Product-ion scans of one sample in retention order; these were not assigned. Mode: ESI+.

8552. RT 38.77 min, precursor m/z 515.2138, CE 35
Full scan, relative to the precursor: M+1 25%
{213.0884, 2}
{235.0691, 3}
{253.1028, 3}
{288.1501, 15}
{289.2451, 2}
{306.1704, 52}
{316.0037, 14}
{317.1596, 9}
{329.2596, 9}
{334.1013, 100}
{358.7047, 8}
{359.3570, 5}
{426.1793, 3}
{444.2347, 5}
{451.3279, 33}
{469.3718, 4}
{479.1160, 21}
{497.1842, 62}
{498.1559, 10}
{506.1572, 5}

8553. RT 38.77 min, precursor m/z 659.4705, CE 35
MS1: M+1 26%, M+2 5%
{298.0385, 17}
{330.1943, 45}
{411.2308, 23}
{413.2925, 19}
{431.2722, 25}
{494.2722, 14}
{512.4022, 45}
{513.2889, 13}
{521.3984, 29}
{522.2321, 16}
{528.4044, 35}
{535.8349, 95}
{536.4523, 16}
{540.3950, 54}
{570.5685, 11}
{594.0673, 12}
{615.5098, 14}
{623.4375, 14}
{641.3156, 100}
{642.3518, 28}
{646.9378, 14}
{649.9127, 26}

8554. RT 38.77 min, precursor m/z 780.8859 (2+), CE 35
{235.2267, 5}
{263.1773, 8}
{476.3401, 8}
{477.8506, 6}
{543.4128, 20}
{575.7726, 7}
{591.3793, 9}
{600.3480, 12}
{649.8880, 16}
{706.8760, 7}
{715.4210, 22}
{758.4856, 9}
{759.5218, 11}
{762.3815, 13}
{763.8237, 17}
{772.4576, 5}
{873.6132, 12}
{988.8426, 9}
{1085.4921, 100}
{1086.4900, 6}
{1199.5901, 43}
{1298.6754, 6}

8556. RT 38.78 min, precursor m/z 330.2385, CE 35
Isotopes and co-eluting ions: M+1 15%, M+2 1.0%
{171.1005, 11}
{199.0014, 100}
{213.0987, 4}
{312.1815, 2}

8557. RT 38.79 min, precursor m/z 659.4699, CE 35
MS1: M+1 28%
{229.2332, 14}
{298.1632, 18}
{411.2914, 24}
{413.2056, 27}
{430.3876, 18}
{431.2405, 16}
{512.1771, 26}
{521.2998, 20}
{522.3740, 16}
{528.1339, 31}
{535.7885, 89}
{536.4365, 31}
{540.3331, 47}
{573.7170, 13}
{584.4134, 15}
{585.7648, 16}
{611.5147, 16}
{623.3207, 22}
{631.6783, 13}
{641.2939, 100}
{647.3141, 13}
{649.7753, 27}

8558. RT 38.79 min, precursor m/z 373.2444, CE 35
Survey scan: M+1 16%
{225.0999, 15}
{242.0585, 100}
{260.1531, 4}
{278.1273, 7}
{355.2202, 9}
{356.2176, 8}

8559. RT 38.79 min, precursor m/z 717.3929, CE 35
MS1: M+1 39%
{340.1407, 2}
{488.3531, 2}
{504.4115, 8}
{505.2686, 100}
{552.2470, 3}
{563.4426, 4}
{568.0145, 5}
{569.1722, 2}
{570.2581, 3}
{584.2388, 2}
{585.4211, 7}
{601.3948, 18}
{602.3587, 7}
{698.4771, 3}
{699.5628, 6}
{700.3823, 5}

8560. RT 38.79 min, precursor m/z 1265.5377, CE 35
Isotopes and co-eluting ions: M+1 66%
{477.3756, 13}
{618.3745, 7}
{640.2599, 30}
{641.2604, 8}
{658.3049, 5}
{659.2390, 5}
{754.4149, 8}
{761.4330, 5}
{769.1937, 7}
{771.3279, 20}
{772.3419, 100}
{789.3501, 96}
{998.4700, 7}
{1015.3763, 16}
{1094.4070, 38}
{1098.4884, 12}
{1099.5309, 14}
{1116.5520, 66}
{1229.3962, 6}
{1246.8662, 11}
{1247.5890, 23}
{1248.4630, 5}

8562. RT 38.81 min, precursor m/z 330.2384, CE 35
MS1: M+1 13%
{171.0312, 11}
{198.9756, 100}
{213.0325, 3}
{312.1307, 3}

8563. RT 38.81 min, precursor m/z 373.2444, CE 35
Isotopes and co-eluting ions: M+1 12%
{225.1468, 16}
{242.0586, 100}
{260.1597, 5}
{278.1286, 6}
{349.9758, 2}
{355.2751, 7}
{356.2090, 8}

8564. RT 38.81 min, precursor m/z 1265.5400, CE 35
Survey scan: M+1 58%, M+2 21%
{459.0927, 5}
{477.3244, 18}
{618.4937, 9}
{640.2786, 29}
{658.3842, 9}
{659.1115, 6}
{744.3582, 9}
{754.3551, 9}
{761.3101, 8}
{769.2891, 8}
{771.3657, 16}
{772.3726, 100}
{789.4255, 94}
{886.4630, 7}
{1015.4946, 14}
{1094.4862, 41}
{1098.3979, 17}
{1099.4545, 15}
{1116.4556, 67}
{1230.5756, 5}
{1246.9324, 6}
{1247.5657, 33}

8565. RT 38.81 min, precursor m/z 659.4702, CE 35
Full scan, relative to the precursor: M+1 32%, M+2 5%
{412.7403, 10}
{430.2022, 17}
{431.3274, 42}
{432.1454, 10}
{494.2920, 18}
{510.5177, 15}
{512.2928, 25}
{521.2093, 24}
{522.3657, 10}
{528.2612, 43}
{535.6563, 49}
{536.4037, 33}
{539.9959, 21}
{552.1841, 10}
{560.4703, 12}
{574.1973, 10}
{584.4417, 19}
{623.4297, 12}
{633.4265, 10}
{641.2648, 100}
{642.5355, 24}
{650.0042, 74}

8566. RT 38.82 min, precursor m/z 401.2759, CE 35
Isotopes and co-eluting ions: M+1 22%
{171.0070, 10}
{189.1393, 14}
{193.1838, 7}
{199.0254, 100}
{203.0336, 99}
{213.0850, 14}
{252.2587, 5}
{253.1490, 12}
{270.0747, 68}
{321.8854, 5}
{326.8582, 10}
{330.2361, 5}
{343.0384, 6}
{354.9997, 11}
{356.9026, 4}
{365.0936, 14}
{371.1466, 9}
{380.0121, 24}
{383.1395, 38}
{384.2861, 7}
{391.9730, 60}
{395.0008, 9}

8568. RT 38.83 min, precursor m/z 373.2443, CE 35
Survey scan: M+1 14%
{225.1332, 16}
{242.1204, 100}
{260.1768, 4}
{278.2270, 5}
{355.2879, 12}
{356.2452, 7}

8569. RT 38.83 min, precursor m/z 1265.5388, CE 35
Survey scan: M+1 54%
{477.3019, 20}
{618.4049, 8}
{626.4193, 6}
{640.2756, 28}
{641.4489, 5}
{658.1715, 6}
{659.1359, 10}
{744.2662, 6}
{754.4325, 6}
{761.5751, 5}
{769.1611, 9}
{771.4688, 19}
{772.4233, 100}
{789.3399, 100}
{886.2290, 4}
{998.4923, 5}
{1015.3383, 12}
{1094.4460, 52}
{1098.5286, 13}
{1099.5061, 12}
{1116.5245, 52}
{1247.4912, 25}

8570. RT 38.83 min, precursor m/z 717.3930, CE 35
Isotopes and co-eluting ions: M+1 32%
{470.1929, 2}
{488.2782, 3}
{504.3937, 6}
{505.3140, 100}
{552.4189, 3}
{568.2781, 2}
{569.3475, 3}
{585.3206, 7}
{601.3484, 14}
{602.3953, 5}
{698.3114, 4}
{699.3596, 6}
{700.3609, 7}

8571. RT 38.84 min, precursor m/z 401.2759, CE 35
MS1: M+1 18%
{157.1238, 9}
{171.1126, 11}
{189.0372, 9}
{199.1476, 100}
{203.1849, 33}
{209.9477, 12}
{224.8094, 13}
{228.0951, 10}
{247.2689, 13}
{253.2760, 9}
{254.2624, 16}
{270.0773, 64}
{271.2858, 17}
{288.2923, 34}
{325.9370, 14}
{335.3708, 21}
{355.2293, 35}
{359.0264, 10}
{382.9000, 22}
{384.2968, 7}
{391.9716, 19}
{393.3613, 18}

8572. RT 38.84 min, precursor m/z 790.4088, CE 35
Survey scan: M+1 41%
{295.2694, 2}
{313.1414, 4}
{441.3615, 4}
{442.3295, 4}
{444.0011, 2}
{459.2708, 100}
{531.1017, 3}
{540.4194, 4}
{573.2351, 12}
{576.1403, 5}
{577.3732, 29}
{606.3457, 41}
{626.4058, 8}
{644.4838, 37}
{647.2116, 3}
{700.6097, 4}
{717.6897, 2}
{754.4039, 3}
{758.9477, 2}
{772.4431, 12}
{773.6064, 4}

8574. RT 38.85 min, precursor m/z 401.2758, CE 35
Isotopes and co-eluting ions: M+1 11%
{132.0846, 3}
{157.1249, 4}
{171.1027, 18}
{185.0295, 6}
{189.1251, 19}
{199.0787, 79}
{203.1680, 100}
{213.1132, 10}
{227.0205, 3}
{231.1854, 3}
{238.9440, 5}
{255.2377, 3}
{270.0618, 92}
{284.0912, 8}
{287.9914, 8}
{319.2213, 3}
{325.6875, 9}
{326.3732, 8}
{355.2529, 19}
{383.1925, 51}
{388.9284, 3}
{392.1381, 21}

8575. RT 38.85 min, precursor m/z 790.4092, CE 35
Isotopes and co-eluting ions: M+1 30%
{313.2186, 6}
{441.2226, 2}
{459.2776, 100}
{545.2822, 3}
{555.3705, 3}
{573.5270, 4}
{576.3623, 2}
{577.4276, 11}
{578.4546, 3}
{586.7528, 2}
{588.4164, 2}
{606.4390, 36}
{616.6118, 3}
{625.7099, 3}
{626.4948, 10}
{644.4603, 35}
{771.3391, 2}
{772.3782, 9}
{773.4186, 5}

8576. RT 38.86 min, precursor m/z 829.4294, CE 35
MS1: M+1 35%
{367.0493, 13}
{425.0714, 15}
{464.0189, 15}
{484.2261, 31}
{496.0306, 21}
{513.4826, 15}
{514.4044, 13}
{522.3555, 13}
{524.1819, 20}
{531.3376, 65}
{542.1434, 22}
{602.5240, 41}
{623.3435, 97}
{627.3840, 18}
{641.2942, 100}
{694.5002, 77}
{697.2775, 15}
{712.4050, 90}
{736.4701, 14}
{810.9213, 39}
{811.6093, 83}
{820.7474, 19}

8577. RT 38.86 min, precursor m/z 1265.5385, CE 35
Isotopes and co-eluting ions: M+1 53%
{477.2438, 15}
{618.4021, 7}
{640.3236, 27}
{641.3542, 10}
{658.1080, 8}
{744.2775, 6}
{754.4254, 9}
{769.2980, 10}
{771.4183, 15}
{772.3931, 100}
{773.4177, 20}
{789.3732, 96}
{790.3929, 16}
{1015.4967, 14}
{1094.4528, 39}
{1095.5198, 9}
{1098.5055, 12}
{1099.5166, 16}
{1116.4644, 54}
{1117.5834, 12}
{1247.4910, 25}
{1248.6272, 9}

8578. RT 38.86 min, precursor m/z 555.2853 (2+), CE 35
{230.1055, 3}
{235.1286, 10}
{262.9874, 28}
{279.1415, 2}
{331.1279, 4}
{357.2897, 5}
{376.0729, 18}
{424.3912, 18}
{459.1276, 3}
{472.7877, 6}
{481.0651, 3}
{536.2768, 3}
{537.3326, 5}
{545.7977, 6}
{546.5126, 3}
{734.4492, 100}
{735.4539, 10}
{847.5186, 66}
{848.4700, 10}
{873.6558, 6}
{944.5295, 9}
{1010.6765, 4}

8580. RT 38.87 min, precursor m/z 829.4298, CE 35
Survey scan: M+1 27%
{425.2762, 5}
{484.4099, 19}
{496.2025, 9}
{522.3399, 4}
{524.2943, 29}
{542.2832, 15}
{585.4382, 7}
{593.2857, 6}
{595.1445, 4}
{597.3497, 4}
{602.3763, 4}
{605.3671, 6}
{623.4023, 97}
{640.8747, 8}
{641.4758, 100}
{676.3095, 9}
{684.5384, 4}
{693.7795, 4}
{694.3996, 74}
{712.3339, 97}
{793.4440, 19}
{811.3251, 59}

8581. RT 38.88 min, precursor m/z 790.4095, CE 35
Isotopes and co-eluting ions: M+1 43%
{295.1223, 3}
{313.2412, 6}
{441.4113, 4}
{459.3065, 100}
{555.3882, 2}
{573.3072, 7}
{576.5864, 3}
{577.4118, 12}
{578.4644, 3}
{606.3514, 45}
{616.4207, 4}
{626.3724, 12}
{643.7325, 3}
{644.4481, 38}
{754.4103, 3}
{772.4167, 11}

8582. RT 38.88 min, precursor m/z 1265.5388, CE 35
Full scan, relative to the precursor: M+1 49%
{477.3111, 13}
{618.4098, 8}
{640.3403, 28}
{641.3267, 7}
{658.2050, 6}
{659.2349, 7}
{744.3062, 7}
{754.2617, 7}
{769.2703, 8}
{771.4641, 23}
{772.3513, 99}
{773.4355, 13}
{789.3715, 100}
{790.2961, 8}
{1015.4150, 17}
{1094.4478, 39}
{1098.4434, 12}
{1099.4038, 15}
{1116.4161, 63}
{1117.5538, 11}
{1247.4332, 29}
{1248.5352, 7}

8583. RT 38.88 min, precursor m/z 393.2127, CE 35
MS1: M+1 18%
{120.0101, 4}
{129.0482, 3}
{156.9301, 2}
{175.0176, 11}
{191.0343, 19}
{219.0413, 82}
{223.1686, 2}
{229.1369, 4}
{230.2817, 2}
{233.0261, 3}
{261.0213, 5}
{262.0606, 8}
{276.1603, 22}
{347.1690, 8}
{375.1852, 100}
{383.9624, 4}

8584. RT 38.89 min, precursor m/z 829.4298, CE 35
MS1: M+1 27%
{484.3335, 24}
{496.2374, 9}
{514.1017, 5}
{524.1760, 27}
{531.3074, 4}
{542.2245, 22}
{593.3926, 5}
{623.3292, 90}
{624.4558, 19}
{641.3654, 90}
{642.3337, 15}
{668.3171, 5}
{681.6717, 4}
{682.4891, 9}
{694.3973, 83}
{695.3490, 23}
{699.3715, 7}
{712.3339, 100}
{713.3323, 22}
{793.4361, 18}
{811.4178, 49}
{812.5074, 16}

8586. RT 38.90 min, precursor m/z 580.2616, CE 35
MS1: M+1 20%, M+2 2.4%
{243.0927, 6}
{277.0856, 4}
{302.1171, 10}
{320.2491, 5}
{341.2430, 4}
{385.1784, 5}
{403.1934, 20}
{404.2042, 4}
{413.1636, 5}
{415.2996, 7}
{421.2662, 15}
{431.1683, 56}
{433.1992, 11}
{449.1763, 100}
{464.2827, 8}
{467.3362, 4}
{516.1913, 4}
{517.3409, 4}
{534.3821, 7}
{544.3267, 8}
{561.7664, 6}
{562.4108, 31}

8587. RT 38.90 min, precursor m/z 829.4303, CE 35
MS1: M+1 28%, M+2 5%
{367.2930, 4}
{484.4010, 27}
{494.2923, 5}
{496.2113, 10}
{512.3308, 5}
{522.2644, 7}
{524.2797, 25}
{540.3077, 4}
{542.2271, 21}
{565.2337, 4}
{585.3797, 4}
{593.2709, 7}
{605.2814, 5}
{623.3935, 100}
{641.4328, 98}
{668.4962, 7}
{676.3483, 7}
{694.3872, 86}
{712.3698, 95}
{793.4028, 22}
{810.7808, 5}
{811.4377, 48}

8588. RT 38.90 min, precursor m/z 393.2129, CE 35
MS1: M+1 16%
{120.0012, 2}
{175.0915, 10}
{191.0580, 25}
{219.0650, 88}
{228.1722, 2}
{229.0855, 2}
{261.1885, 7}
{262.0760, 4}
{276.0912, 27}
{347.1928, 7}
{375.1442, 100}

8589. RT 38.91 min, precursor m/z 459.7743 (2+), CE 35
{213.0199, 5}
{229.1761, 24}
{246.9435, 2}
{328.1654, 4}
{342.1165, 2}
{364.2893, 5}
{385.2969, 3}
{437.8238, 4}
{441.6226, 8}
{450.8264, 84}
{532.3648, 2}
{555.4616, 7}
{589.5161, 2}
{672.4529, 9}
{690.4120, 100}
{691.3167, 3}

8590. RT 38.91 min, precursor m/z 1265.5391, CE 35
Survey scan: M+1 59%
{477.3006, 13}
{618.4261, 7}
{640.3729, 22}
{641.3960, 7}
{659.1929, 8}
{754.4133, 7}
{761.4188, 6}
{769.3199, 8}
{771.3043, 15}
{772.3733, 100}
{773.4067, 12}
{789.3256, 97}
{790.3527, 14}
{1015.4583, 13}
{1094.4330, 35}
{1095.4927, 7}
{1098.5598, 13}
{1099.4924, 8}
{1116.4764, 58}
{1117.4771, 10}
{1247.4561, 24}
{1248.4756, 11}

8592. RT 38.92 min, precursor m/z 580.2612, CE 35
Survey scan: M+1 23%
{243.1480, 4}
{261.1313, 4}
{277.1689, 2}
{302.1127, 9}
{320.1938, 4}
{341.2715, 3}
{385.1388, 5}
{386.1635, 2}
{403.1572, 15}
{413.2119, 4}
{415.2914, 5}
{421.1956, 12}
{431.2195, 51}
{433.2482, 10}
{449.1963, 100}
{464.3421, 6}
{467.3417, 5}
{516.1865, 4}
{517.3334, 3}
{534.3692, 8}
{544.2855, 9}
{562.2375, 34}

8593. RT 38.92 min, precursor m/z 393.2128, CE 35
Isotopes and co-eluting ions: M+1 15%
{120.0317, 3}
{174.9937, 12}
{191.0369, 26}
{219.0652, 92}
{229.2003, 3}
{233.0991, 2}
{261.0225, 7}
{262.0636, 4}
{276.1723, 29}
{294.1617, 2}
{322.0897, 3}
{347.0997, 9}
{375.1903, 100}

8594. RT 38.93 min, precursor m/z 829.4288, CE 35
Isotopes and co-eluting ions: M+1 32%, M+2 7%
{484.3288, 26}
{485.4005, 7}
{496.1509, 5}
{522.1292, 6}
{524.1636, 28}
{525.2356, 8}
{542.3073, 22}
{593.4194, 6}
{623.3227, 86}
{624.3937, 31}
{641.3044, 100}
{642.3973, 32}
{682.2608, 6}
{694.3875, 81}
{695.4538, 36}
{699.4966, 6}
{712.3457, 96}
{713.3297, 34}
{793.4424, 16}
{794.3309, 8}
{811.3809, 48}
{812.4540, 28}

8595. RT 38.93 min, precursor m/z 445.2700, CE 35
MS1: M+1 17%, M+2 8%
{200.9223, 9}
{201.9962, 3}
{229.1485, 2}
{278.0015, 3}
{279.1116, 7}
{282.1346, 19}
{297.1264, 9}
{300.1767, 25}
{309.9516, 14}
{311.1526, 9}
{313.0693, 5}
{328.0948, 100}
{344.2504, 95}
{346.2114, 9}
{381.2807, 21}
{399.0177, 6}
{409.2444, 20}
{426.4385, 8}
{427.3532, 25}
{430.7149, 5}
{433.4062, 6}
{435.4477, 3}

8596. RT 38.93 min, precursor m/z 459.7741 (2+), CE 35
{213.1989, 4}
{229.2068, 27}
{246.9372, 2}
{261.0263, 3}
{328.0874, 4}
{364.2653, 4}
{372.3461, 4}
{394.3431, 4}
{437.8580, 3}
{441.1989, 5}
{441.9799, 3}
{450.8442, 87}
{555.3553, 8}
{672.3472, 10}
{690.4360, 100}

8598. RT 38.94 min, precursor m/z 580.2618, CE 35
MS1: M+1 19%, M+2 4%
{243.1158, 4}
{277.2198, 3}
{302.1285, 10}
{318.1951, 4}
{320.2368, 4}
{385.1983, 5}
{386.2360, 3}
{403.2447, 16}
{413.1011, 5}
{415.2719, 7}
{421.2494, 12}
{431.2400, 49}
{433.1506, 8}
{449.1619, 100}
{464.3623, 7}
{467.1420, 6}
{516.3045, 5}
{517.2442, 3}
{526.1721, 3}
{534.2731, 8}
{544.3638, 10}
{562.2085, 39}

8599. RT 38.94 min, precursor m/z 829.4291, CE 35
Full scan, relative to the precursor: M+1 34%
{484.3901, 19}
{485.4130, 5}
{496.3376, 5}
{522.3015, 4}
{524.2903, 25}
{525.4056, 8}
{542.3607, 16}
{593.3342, 4}
{595.3510, 4}
{596.4919, 4}
{623.3530, 83}
{624.3447, 30}
{641.3539, 90}
{642.3902, 21}
{694.3611, 82}
{695.3394, 28}
{712.3582, 100}
{713.3852, 28}
{793.3533, 14}
{794.4890, 8}
{811.4069, 48}
{812.4233, 21}

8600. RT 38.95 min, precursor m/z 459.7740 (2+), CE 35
{213.1474, 4}
{229.1152, 25}
{243.1662, 2}
{247.2236, 2}
{328.1583, 3}
{342.1020, 3}
{364.3974, 6}
{372.3214, 5}
{385.3182, 4}
{436.7410, 3}
{437.8545, 5}
{441.5901, 6}
{450.8120, 80}
{555.4693, 8}
{589.3853, 3}
{672.4131, 10}
{690.4266, 100}
{691.4391, 4}

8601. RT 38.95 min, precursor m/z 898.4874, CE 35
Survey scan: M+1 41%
{356.2136, 4}
{455.2131, 5}
{526.2822, 2}
{540.3833, 5}
{568.2825, 7}
{611.3562, 4}
{621.3785, 5}
{639.3499, 58}
{714.4880, 52}
{724.5114, 8}
{734.3846, 6}
{752.3802, 100}
{880.4794, 8}
{881.4651, 2}

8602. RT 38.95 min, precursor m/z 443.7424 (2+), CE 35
{173.1349, 5}
{201.0911, 9}
{229.1419, 6}
{241.2693, 4}
{250.1671, 16}
{267.2438, 4}
{268.2572, 12}
{278.0021, 99}
{285.9971, 3}
{294.8888, 16}
{296.0685, 66}
{297.1901, 5}
{343.7693, 100}
{425.2620, 21}
{426.2602, 7}
{428.5195, 3}
{434.0825, 8}
{434.8284, 2}
{572.4661, 3}
{582.1396, 2}
{686.4520, 59}
{754.8159, 3}

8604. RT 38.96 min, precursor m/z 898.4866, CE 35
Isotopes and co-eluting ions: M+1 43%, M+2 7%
{356.2978, 4}
{455.2936, 5}
{508.3097, 2}
{526.2285, 5}
{540.3807, 2}
{568.3958, 9}
{611.4779, 3}
{621.4963, 2}
{639.3210, 65}
{707.4805, 3}
{714.3984, 56}
{724.4189, 8}
{734.4839, 5}
{752.3873, 100}
{880.4213, 7}
{881.4794, 3}

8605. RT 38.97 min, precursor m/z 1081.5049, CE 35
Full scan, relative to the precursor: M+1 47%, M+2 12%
{556.1300, 16}
{573.1702, 21}
{589.2701, 10}
{591.2565, 10}
{684.4715, 20}
{702.3748, 41}
{720.3497, 45}
{788.1158, 10}
{797.3915, 15}
{798.3708, 14}
{815.4093, 79}
{831.2758, 14}
{833.3604, 80}
{839.4899, 26}
{849.2614, 12}
{926.4939, 18}
{934.5193, 12}
{943.9053, 11}
{944.5183, 59}
{962.4821, 100}
{1045.4137, 12}
{1063.3801, 90}

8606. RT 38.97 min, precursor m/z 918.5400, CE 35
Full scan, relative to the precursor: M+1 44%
{309.2112, 3}
{327.1999, 8}
{364.3136, 11}
{422.2473, 2}
{440.3605, 7}
{532.3551, 4}
{537.4313, 13}
{555.3417, 75}
{577.4490, 10}
{589.3586, 6}
{650.4374, 4}
{662.4983, 7}
{668.5311, 31}
{672.4479, 33}
{690.4178, 100}
{751.4270, 3}
{752.6086, 3}
{769.3342, 9}
{770.3478, 4}
{787.5178, 6}
{900.5440, 79}
{901.4831, 3}

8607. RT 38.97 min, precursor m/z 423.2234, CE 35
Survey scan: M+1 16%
{173.1550, 3}
{200.9936, 14}
{219.2139, 8}
{222.9076, 5}
{292.0889, 12}
{310.1501, 3}
{377.2926, 2}
{378.1830, 3}
{379.3055, 4}
{387.1738, 6}
{405.2988, 100}

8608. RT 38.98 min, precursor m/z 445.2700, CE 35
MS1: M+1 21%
{200.9063, 7}
{279.1114, 7}
{282.1237, 17}
{283.2417, 4}
{297.1639, 5}
{300.2065, 22}
{309.9867, 13}
{311.0705, 9}
{313.0857, 7}
{314.1865, 7}
{328.0736, 100}
{340.2477, 4}
{344.2039, 77}
{344.9429, 14}
{346.2325, 11}
{381.2511, 24}
{399.2140, 7}
{409.3250, 13}
{426.4132, 11}
{427.2912, 22}
{430.8076, 3}
{435.4846, 3}

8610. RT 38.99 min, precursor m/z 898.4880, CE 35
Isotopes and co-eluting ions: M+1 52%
{356.2593, 3}
{455.3359, 5}
{508.2960, 2}
{522.2946, 3}
{526.4058, 3}
{540.3466, 3}
{568.3630, 7}
{611.5093, 3}
{621.4544, 6}
{639.4665, 67}
{714.3995, 57}
{724.5292, 11}
{734.6019, 7}
{752.4939, 100}
{880.3693, 10}
{881.5223, 3}

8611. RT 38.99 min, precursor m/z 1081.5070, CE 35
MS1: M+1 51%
{573.3085, 13}
{589.2990, 9}
{623.3721, 10}
{669.2421, 12}
{684.4370, 8}
{685.2384, 9}
{702.3633, 32}
{720.3448, 28}
{797.3612, 15}
{798.1794, 8}
{805.6042, 11}
{815.4103, 52}
{831.4091, 9}
{833.3696, 48}
{839.3811, 22}
{849.2573, 12}
{926.3896, 17}
{934.3784, 10}
{944.4785, 46}
{962.4913, 100}
{1045.4442, 10}
{1063.5020, 54}

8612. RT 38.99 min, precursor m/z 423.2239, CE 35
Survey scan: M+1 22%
{192.8332, 2}
{201.1056, 13}
{209.0193, 6}
{222.9172, 12}
{232.9522, 8}
{262.8767, 4}
{292.1522, 27}
{320.0712, 3}
{360.3825, 3}
{362.3855, 6}
{373.6672, 16}
{377.1626, 5}
{378.1499, 4}
{379.2781, 2}
{386.8914, 6}
{399.7260, 8}
{405.3077, 100}
{409.7440, 8}

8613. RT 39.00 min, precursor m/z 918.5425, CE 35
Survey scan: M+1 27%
{327.2252, 11}
{364.3322, 8}
{504.4515, 3}
{532.3206, 3}
{537.3764, 19}
{555.3196, 84}
{577.4120, 11}
{589.4882, 7}
{650.5297, 5}
{662.5110, 11}
{668.5507, 37}
{672.3876, 37}
{690.5123, 100}
{732.3767, 4}
{759.5821, 3}
{768.6513, 4}
{769.4222, 10}
{787.4795, 9}
{805.3333, 5}
{874.4838, 3}
{882.5693, 3}
{900.4865, 70}

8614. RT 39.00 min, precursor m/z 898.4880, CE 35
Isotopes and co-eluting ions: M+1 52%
{356.2829, 9}
{437.1365, 3}
{455.2991, 6}
{568.4304, 7}
{569.3192, 7}
{621.3055, 8}
{639.4496, 36}
{640.3487, 52}
{667.8572, 7}
{714.5405, 46}
{715.4989, 48}
{724.4929, 6}
{725.4473, 16}
{734.5162, 6}
{735.6019, 6}
{752.4009, 45}
{753.4378, 100}
{769.3179, 4}
{807.1588, 3}
{856.0590, 4}
{880.4891, 4}
{881.5042, 21}

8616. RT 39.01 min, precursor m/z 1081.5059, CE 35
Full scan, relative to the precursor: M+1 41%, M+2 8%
{556.1628, 12}
{573.3302, 11}
{589.0685, 9}
{668.9310, 8}
{684.2655, 8}
{685.2566, 12}
{686.3195, 8}
{702.4581, 24}
{720.2703, 28}
{797.5437, 19}
{805.4930, 15}
{815.4429, 56}
{831.4099, 7}
{833.3905, 62}
{839.4041, 25}
{849.3718, 9}
{926.4120, 13}
{934.4286, 9}
{944.4944, 52}
{962.4601, 100}
{1045.3802, 16}
{1063.4211, 69}

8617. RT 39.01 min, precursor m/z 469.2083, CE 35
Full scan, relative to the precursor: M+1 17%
{216.1550, 5}
{242.1714, 7}
{260.0881, 11}
{271.1583, 12}
{283.2030, 4}
{288.0383, 100}
{403.9639, 2}
{451.3591, 33}
{452.3412, 37}
{460.0606, 3}

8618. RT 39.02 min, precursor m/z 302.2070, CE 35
{131.9882, 11}
{142.9691, 9}
{170.9626, 100}
{189.1146, 21}
{205.1546, 3}
{239.1209, 9}
{255.9230, 3}
{257.2531, 39}
{273.8379, 4}
{284.1317, 20}
{285.2288, 14}
{293.1240, 5}

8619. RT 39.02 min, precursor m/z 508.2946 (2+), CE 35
{262.0516, 8}
{279.1449, 19}
{304.2091, 11}
{314.0028, 19}
{351.8295, 9}
{359.1571, 7}
{377.1485, 30}
{401.3108, 32}
{442.3219, 13}
{444.2764, 10}
{462.2926, 9}
{472.3234, 18}
{490.2331, 54}
{491.1760, 9}
{498.7224, 10}
{499.3462, 11}
{702.5237, 100}
{719.6355, 8}
{736.3016, 9}
{737.5291, 65}
{754.4656, 8}
{851.4807, 12}

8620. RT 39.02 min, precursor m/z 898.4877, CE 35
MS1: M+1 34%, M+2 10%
{455.2260, 8}
{456.3250, 4}
{540.2711, 4}
{568.2204, 11}
{569.3647, 7}
{611.4185, 4}
{612.4910, 3}
{621.2708, 3}
{639.3224, 64}
{640.4001, 62}
{655.1714, 4}
{714.4993, 62}
{715.5491, 51}
{724.4186, 8}
{725.4909, 12}
{734.3587, 5}
{735.3714, 7}
{752.4118, 99}
{753.4432, 100}
{880.5695, 5}
{881.5153, 10}
{882.4003, 3}

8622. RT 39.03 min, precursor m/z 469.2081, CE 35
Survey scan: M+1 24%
{216.2404, 7}
{242.1515, 5}
{260.1547, 15}
{271.1018, 14}
{283.1636, 3}
{288.0693, 100}
{424.2998, 2}
{433.1651, 3}
{451.2346, 35}
{452.3029, 41}

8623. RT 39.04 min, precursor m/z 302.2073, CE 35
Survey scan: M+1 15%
{131.9575, 19}
{143.0042, 6}
{170.9552, 100}
{188.9815, 25}
{239.1383, 7}
{257.1851, 37}
{273.9202, 2}
{284.1454, 19}
{285.0718, 7}

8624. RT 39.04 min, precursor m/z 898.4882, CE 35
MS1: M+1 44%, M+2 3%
{356.2084, 7}
{455.3593, 6}
{456.2559, 4}
{526.7481, 4}
{568.3223, 7}
{569.4171, 11}
{621.3209, 10}
{636.0933, 4}
{639.4004, 34}
{640.3524, 68}
{714.4171, 29}
{715.3915, 80}
{724.7289, 10}
{725.5322, 14}
{734.3287, 7}
{735.4142, 6}
{752.5690, 69}
{753.4957, 100}
{833.1835, 5}
{880.6839, 4}
{881.5659, 14}
{882.6021, 6}

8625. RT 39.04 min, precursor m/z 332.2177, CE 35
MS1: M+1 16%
{156.1149, 11}
{173.0883, 9}
{173.9687, 10}
{201.0291, 64}
{202.1314, 100}
{206.1484, 4}
{216.1081, 3}
{217.0341, 6}
{219.0562, 11}
{220.2033, 9}
{258.2486, 4}
{258.8530, 4}
{259.7359, 4}
{281.8545, 3}
{283.0032, 2}
{286.9597, 7}
{288.1296, 7}
{297.1485, 16}
{310.2745, 5}
{315.2902, 41}

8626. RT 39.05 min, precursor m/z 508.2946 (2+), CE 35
{262.0571, 8}
{279.1697, 27}
{304.3602, 7}
{314.2153, 17}
{351.8424, 14}
{359.1390, 13}
{377.2739, 32}
{401.3207, 24}
{417.9876, 19}
{444.3214, 10}
{472.3460, 24}
{489.7438, 17}
{490.3783, 36}
{491.3391, 9}
{499.1703, 27}
{676.2383, 8}
{702.3929, 100}
{704.3642, 12}
{705.1552, 14}
{719.6697, 7}
{737.4665, 50}
{801.4229, 7}

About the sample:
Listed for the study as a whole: food metagenome, blank sample
MS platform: LTQ-FT (Thermo Fisher Scientific)
Run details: food: Natto; organism: food metagenome
Dataset: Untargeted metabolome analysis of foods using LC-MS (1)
